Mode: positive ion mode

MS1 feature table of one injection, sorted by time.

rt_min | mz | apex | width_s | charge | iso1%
3.05 | 182.974 | 6.3e0 | 5 | - | -
3.05 | 258.902 | 5.1e0 | 5 | - | -
3.06 | 158.002 | 3.6e1 | 14 | - | -
3.09 | 117.940 | 1.0e1 | 5 | - | -
3.09 | 229.157 | 3.7e1 | 5 | - | -
3.09 | 142.956 | 8.1e0 | 4 | - | -
3.11 | 184.966 | 5.1e0 | 4 | - | -
3.12 | 186.955 | 3.2e1 | 12 | - | -
3.13 | 128.951 | 4.7e1 | 15 | - | -
3.13 | 139.027 | 8.1e0 | 2 | - | -
3.14 | 106.997 | 5.1e0 | 4 | - | -
3.15 | 202.948 | 5.4e0 | 3 | - | -
3.16 | 130.009 | 1.8e1 | 4 | - | -
3.16 | 100.507 | 9.1e0 | 6 | - | -
3.17 | 156.977 | 8.1e0 | 5 | - | -
3.17 | 110.017 | 7.1e0 | 3 | - | -
3.19 | 102.016 | 1.2e1 | 5 | - | -
3.20 | 192.065 | 2.6e1 | 3 | - | -
3.20 | 115.966 | 1.4e1 | 5 | - | -
3.20 | 130.065 | 1.1e1 | 4 | - | -
3.21 | 146.062 | 4.0e1 | 3 | - | -
3.22 | 308.171 | 8.1e0 | 3 | - | -
3.22 | 100.510 | 7.1e0 | 6 | - | -
3.24 | 143.960 | 9.9e0 | 5 | - | -
3.24 | 126.972 | 4.1e0 | 4 | - | -
3.26 | 112.951 | 8.1e0 | 7 | - | -
3.26 | 177.054 | 7.1e0 | 5 | - | -
3.26 | 112.019 | 1.0e1 | 7 | - | -
3.26 | 139.987 | 6.1e0 | 9 | - | -
3.27 | 130.005 | 1.2e1 | 7 | - | -
3.27 | 111.979 | 8.9e0 | 4 | - | -
3.27 | 147.049 | 4.1e0 | 7 | - | -
3.29 | 158.004 | 3.6e1 | 4 | - | -
3.29 | 182.975 | 8.4e0 | 7 | - | -
3.30 | 111.019 | 3.3e1 | 31 | - | -
3.31 | 359.222 | 4.4e1 | 3 | - | -
3.31 | 258.897 | 4.1e0 | 5 | - | -
3.32 | 169.046 | 8.3e0 | 4 | - | -
3.32 | 102.092 | 8.1e0 | 6 | - | -
3.32 | 157.041 | 5.1e0 | 3 | - | -
